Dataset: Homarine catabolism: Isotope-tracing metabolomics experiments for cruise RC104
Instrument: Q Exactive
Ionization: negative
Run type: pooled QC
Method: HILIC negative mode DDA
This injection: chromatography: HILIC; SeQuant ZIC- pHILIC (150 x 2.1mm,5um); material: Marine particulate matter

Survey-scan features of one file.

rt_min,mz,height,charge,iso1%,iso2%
18.99,61.1153,2.5e4,-,-,-
18.99,165.0183,1.6e4,-,-,-
19.01,61.0167,4.4e4,-,-,-
19.01,109.0758,2.1e4,-,-,-
19.03,92.9660,1.8e4,-,-,-
19.03,356.8937,1.5e4,-,-,-
19.03,327.8739,1.3e4,-,-,-
19.05,66.0084,7.7e4,-,-,-
19.05,138.0297,4.1e4,-,-,-
19.05,198.0779,3.7e4,-,-,-
19.05,165.0772,3.1e4,-,-,-
19.05,135.0188,2.8e4,-,-,-
19.05,107.0367,2.5e4,-,-,-
19.05,104.0241,2.3e4,-,-,-
19.05,132.0191,2.3e4,-,-,-
19.05,203.0929,2.1e4,-,-,-
19.05,176.0456,2.0e4,-,-,-
19.05,183.0667,1.9e4,-,-,-
19.05,235.1207,1.6e4,-,-,-
19.05,262.9117,1.6e4,-,-,-
19.05,102.9874,1.6e4,-,-,-
19.05,157.0108,1.4e4,-,-,-
19.05,168.0404,1.3e4,-,-,-
19.05,85.0393,1.3e4,-,-,-
19.05,199.9563,1.3e4,-,-,-
19.07,262.4132,1.3e4,-,-,-
19.09,61.0004,1.2e5,-,-,-
19.09,271.9003,1.4e4,-,-,-
19.12,61.0363,2.4e4,-,-,-
19.12,200.9529,1.3e4,-,-,-
19.14,159.0302,1.5e4,-,-,-
19.14,141.0657,1.4e4,-,-,-
19.14,274.9216,1.3e4,-,-,-
19.14,96.0441,1.3e4,-,-,-
19.16,159.0665,7.7e4,-,-,-
19.16,162.0662,6.0e4,-,-,-
19.16,120.0190,3.1e4,-,-,-
19.16,190.0725,3.0e4,-,-,-
19.16,188.0569,2.0e4,-,-,-
19.16,158.0350,1.8e4,-,-,-
19.16,146.0541,1.7e4,-,-,-
19.16,228.0883,1.6e4,-,-,-
19.16,211.9116,1.6e4,-,-,-
19.16,176.0820,1.5e4,-,-,-
19.16,244.9249,1.4e4,-,-,-
19.16,203.0569,1.3e4,-,-,-
19.19,117.0193,2.1e4,-,-,-
19.19,296.8974,1.5e4,-,-,-
19.21,253.9240,1.3e4,-,-,-
19.23,208.9491,3.7e4,-,-,-
19.25,250.9218,1.8e4,-,-,-
19.25,117.0908,1.5e4,-,-,-
19.28,150.9583,4.8e4,-,-,-
19.28,212.0170,3.2e4,-,-,-
19.28,199.1695,1.4e4,-,-,-
19.28,271.9003,1.3e4,-,-,-
19.30,340.9159,2.2e4,-,-,-
19.30,262.9012,1.7e4,-,-,-
19.30,199.9374,1.3e4,-,-,-
19.32,174.9401,3.4e4,-,-,-
19.32,131.0814,1.6e4,-,-,-
19.32,215.0820,1.5e4,-,-,-
19.33,211.2788,4.6e4,-,-,-
19.33,212.8741,4.3e4,-,-,-
19.33,94.0397,1.9e4,-,-,-
19.33,230.9541,1.6e4,-,-,-
19.33,326.8744,1.3e4,-,-,-
19.33,141.0293,1.3e4,-,-,-
19.36,61.1150,8.0e4,-,-,-
19.36,125.8988,1.3e4,-,-,-
19.38,232.9237,1.6e4,-,-,-
19.38,254.9225,1.4e4,-,-,-
19.38,92.9742,1.4e4,-,-,-
19.38,194.0562,1.3e4,-,-,-
19.42,214.0805,1.2e5,-,-,-
19.45,122.0234,1.3e4,-,-,-
19.47,173.1034,6.6e4,-,-,-
19.47,172.9693,1.8e4,-,-,-
19.47,212.9273,1.7e4,-,-,-
19.47,136.9782,1.6e4,-,-,-
19.47,314.8806,1.3e4,-,-,-
19.49,61.0003,8.9e4,-,-,-
19.49,157.0105,1.5e4,-,-,-
19.49,211.7863,1.3e4,-,-,-
19.51,228.0693,2.0e4,-,-,-
19.51,200.0933,1.7e4,-,-,-
19.51,61.0051,1.4e4,-,-,-
19.53,61.0364,2.6e4,-,-,-
19.53,300.9236,1.9e4,-,-,-
19.53,174.0775,1.6e4,-,-,-
19.55,149.0538,1.6e4,-,-,-
19.55,155.0451,1.5e4,-,-,-
19.57,121.0282,2.4e4,-,-,-
19.59,250.9626,1.3e4,-,-,-
19.62,98.9546,3.9e4,-,-,-
19.62,136.9388,3.8e4,-,-,-
19.62,212.1310,3.4e4,-,-,-
19.62,159.0301,1.7e4,-,-,-
19.62,203.0568,1.3e4,-,-,-
19.63,66.0084,6.9e4,-,-,-
